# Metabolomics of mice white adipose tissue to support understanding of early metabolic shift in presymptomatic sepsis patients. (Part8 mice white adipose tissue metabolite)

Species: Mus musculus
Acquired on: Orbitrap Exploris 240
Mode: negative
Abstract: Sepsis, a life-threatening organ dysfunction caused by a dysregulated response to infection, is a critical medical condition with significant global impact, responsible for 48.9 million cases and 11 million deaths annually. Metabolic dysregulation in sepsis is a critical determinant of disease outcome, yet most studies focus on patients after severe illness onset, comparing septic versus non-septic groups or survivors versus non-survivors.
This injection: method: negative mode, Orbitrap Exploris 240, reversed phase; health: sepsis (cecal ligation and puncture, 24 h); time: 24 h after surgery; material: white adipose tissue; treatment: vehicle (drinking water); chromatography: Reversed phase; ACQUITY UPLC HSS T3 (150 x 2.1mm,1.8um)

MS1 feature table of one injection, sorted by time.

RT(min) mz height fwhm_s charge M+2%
0.70 216.872 4.0e4 8 - -
0.70 161.926 4.0e4 60 - -
0.70 195.907 4.0e4 41 - -
0.70 181.907 3.3e4 24 - -
0.72 117.929 3.3e4 39 - -
0.73 102.934 8.4e4 10 - -
0.74 227.901 3.5e4 37 - -
0.76 141.868 3.5e4 24 - -
0.77 195.811 7.1e4 34 - -
0.77 159.860 3.2e4 27 - -
0.78 209.834 1.9e5 35 - -
0.78 173.926 1.2e5 10 - -
0.78 133.907 1.2e5 4 - -
0.78 213.873 1.2e5 35 - -
0.78 144.923 1.2e5 14 - -
0.78 197.808 9.5e4 32 - -
0.78 91.912 9.4e4 62 - -
0.78 119.908 8.2e4 4 - -
0.78 85.947 8.2e4 5 - -
0.78 226.901 7.4e4 48 - -
0.78 101.934 3.9e4 4 - -
0.78 203.844 3.5e4 17 - -
0.78 99.926 3.1e4 20 - -
0.81 102.934 8.2e4 18 - -
0.87 500.785 4.5e4 35 - -
0.87 455.759 3.7e4 44 - -
0.88 223.902 1.4e5 46 - -
0.88 133.907 1.2e5 6 - -
0.88 145.881 7.7e4 41 - -
0.88 275.919 6.7e4 36 - -
0.88 242.887 6.2e4 39 - -
0.88 141.913 5.0e4 42 - -
0.88 216.870 3.8e4 32 - -
0.88 173.876 3.1e4 36 - -
0.89 455.786 3.4e4 55 - -
0.90 231.871 1.0e5 62 - -
0.91 126.881 1.3e5 17 - -
0.91 236.930 1.1e5 63 - -
0.91 308.864 5.7e4 12 - -
0.91 159.894 5.3e4 50 - -
0.91 164.836 4.8e4 51 - -
0.91 309.856 4.6e4 39 - -
0.91 336.835 4.4e4 52 - -
0.91 183.848 3.3e4 8 - -
0.94 228.846 6.7e4 37 - -
0.94 283.856 4.6e4 23 - -
0.95 160.842 1.7e5 53 - -
0.96 162.839 1.5e5 53 - -
0.96 255.822 4.9e4 36 - -
0.96 267.848 3.4e4 48 - -
0.97 238.875 1.1e5 35 - -
0.97 133.907 9.9e4 6 - -
0.97 148.879 8.8e4 36 - -
0.97 265.890 7.4e4 29 - -
0.97 257.819 5.2e4 39 - -
0.97 230.843 4.5e4 5 - -
0.97 199.805 3.9e4 10 - -
0.97 126.874 3.6e4 26 - -
0.97 285.853 3.5e4 5 - -
0.99 293.885 7.5e4 25 - -
0.99 246.965 4.4e4 21 - -
1.00 597.151 7.9e4 3 - -
1.01 248.904 9.2e4 44 - -
1.01 220.909 6.9e4 41 - -
1.01 92.920 3.6e4 6 - -
1.01 297.878 3.1e4 4 - -
1.02 114.989 2.0e5 4 1 -
1.02 418.894 1.9e5 3 1 -
1.02 434.868 1.8e5 4 1 18
1.02 179.936 1.7e5 51 - -
1.02 402.917 1.7e5 3 1 -
1.02 136.910 1.6e5 17 - -
1.02 294.880 1.6e5 4 1 43
1.02 178.949 1.3e5 3 - -
1.02 302.874 1.3e5 4 - -
1.02 180.862 1.1e5 4 - -
1.02 306.869 9.3e4 3 - -
1.02 548.852 9.0e4 3 - -
1.02 178.865 8.5e4 4 - -
1.02 450.844 8.5e4 4 - -
1.02 303.913 7.1e4 14 - -
1.02 144.904 6.9e4 4 - -
1.02 564.827 6.9e4 3 - -
1.02 305.909 6.8e4 4 - -
1.02 306.907 6.7e4 4 - -
1.02 365.884 6.0e4 4 - -
1.02 205.936 5.8e4 50 - -
1.02 117.936 5.7e4 48 - -
1.02 275.906 5.6e4 6 - -
1.02 580.801 4.9e4 4 - -
1.02 317.886 4.9e4 4 - -
1.02 100.914 4.6e4 3 - -
1.02 289.949 4.6e4 3 - -
1.02 188.894 4.3e4 4 - -
1.02 260.919 4.1e4 4 - -
1.02 334.825 3.9e4 4 - -
1.02 336.822 3.8e4 4 - -
1.02 276.897 3.7e4 4 - -
1.02 140.868 3.7e4 4 - -
1.02 305.871 3.4e4 5 - -
1.02 405.864 3.3e4 4 - -
1.02 308.906 3.3e4 4 - -
1.02 150.954 3.1e4 3 - -
1.02 156.930 3.1e4 3 - -
1.02 328.894 3.1e4 5 - -
1.03 134.875 1.7e5 4 - -
1.03 182.860 5.6e4 4 - -
1.03 466.816 5.2e4 5 - -
1.03 154.933 3.4e4 3 - -
1.03 110.943 3.3e4 4 - -
1.03 308.827 3.2e4 3 - -
1.04 191.843 3.2e4 3 - -
1.07 226.966 6.0e4 4 - -
1.08 258.916 1.3e5 3 - -
1.08 242.944 9.0e4 3 - -
1.08 299.919 3.2e4 3 - -
1.09 327.010 1.8e5 3 - -
1.09 196.894 6.4e4 3 - -
1.09 100.905 3.9e4 6 - -
1.10 258.039 9.0e4 6 - -
1.12 138.860 9.4e4 9 - -
1.13 136.910 1.6e5 4 - -
1.13 201.071 1.4e5 4 - -
1.13 203.074 1.0e5 4 - -
1.14 199.795 1.8e5 4 - -
1.14 203.087 1.4e5 5 - -
1.14 296.021 9.0e4 3 - -
1.15 193.035 1.9e5 3 - -
1.15 203.844 1.6e5 5 - -
1.15 147.030 1.6e5 3 - -
1.15 211.831 1.4e5 5 - -
1.15 157.863 8.6e4 5 - -
1.15 239.760 7.8e4 3 - -
1.16 218.817 1.9e5 5 - -
1.16 241.758 1.6e5 3 - -
1.16 177.845 1.4e5 5 - -
1.16 243.755 8.2e4 3 - -
1.16 181.838 7.8e4 3 - -
1.17 129.867 1.4e5 6 - -
1.17 316.080 5.2e4 3 - -
1.17 75.009 3.5e4 8 - -
1.18 179.842 2.0e5 5 - -
1.18 273.824 2.0e5 3 - -
1.18 235.850 1.7e5 3 - -
1.18 237.847 9.1e4 3 - -
1.18 275.822 5.1e4 3 - -
1.19 221.843 1.9e5 3 - -
1.19 127.051 1.6e5 3 - -
1.19 170.833 1.2e5 3 - -
1.19 270.935 1.0e5 3 - -
1.19 219.863 8.9e4 3 - -
1.19 168.836 7.3e4 5 - -
1.19 244.987 6.4e4 3 - -
1.19 228.846 4.1e4 5 - -
1.19 213.873 4.0e4 3 - -
1.20 183.848 1.6e5 5 - -
1.20 191.855 1.6e5 3 - -
1.20 74.025 8.0e4 3 - -
1.20 272.932 5.5e4 3 - -
1.21 124.991 1.9e5 3 - -
1.21 339.838 1.1e5 5 - -
1.21 131.083 1.0e5 3 - -
1.21 248.922 8.8e4 3 - -
1.21 294.069 5.8e4 3 - -
1.21 172.830 5.6e4 5 - -
1.21 177.913 5.0e4 5 - -
1.21 221.903 4.1e4 4 - -
1.22 185.947 2.1e5 3 - -
1.22 143.952 1.9e5 3 - -
1.22 175.942 1.8e5 3 - -
1.22 102.056 1.5e5 3 - -
1.22 233.930 1.4e5 3 - -
1.22 559.205 1.4e5 2 - -
1.22 292.073 1.3e5 3 - -
1.22 186.934 1.2e5 3 - -
1.22 141.936 1.0e5 3 - -
1.22 293.049 1.0e5 4 - -
1.22 237.939 8.5e4 3 - -
1.22 402.026 8.2e4 4 - -
1.22 299.919 8.0e4 3 - -
1.22 142.945 7.9e4 3 - -
1.22 270.911 7.6e4 3 - -
1.22 354.073 7.2e4 3 - -
1.22 401.018 5.7e4 4 - -
1.22 240.974 4.7e4 3 - -
1.22 150.071 4.6e4 3 - -
1.22 217.048 3.8e4 3 - -
1.22 217.931 3.7e4 3 - -
1.22 85.947 3.3e4 3 - -
1.24 245.971 1.2e5 3 - -
1.24 135.030 9.5e4 5 - -
1.24 300.040 7.3e4 3 - -
1.24 384.008 6.7e4 3 - -
1.24 253.050 6.1e4 3 - -
1.25 380.714 1.2e5 2 - -
1.25 343.891 8.1e4 2 - -
1.25 244.963 3.3e4 3 - -
1.26 262.807 5.1e4 3 - -
1.26 336.979 4.6e4 3 - -
1.27 151.061 1.4e5 2 - -
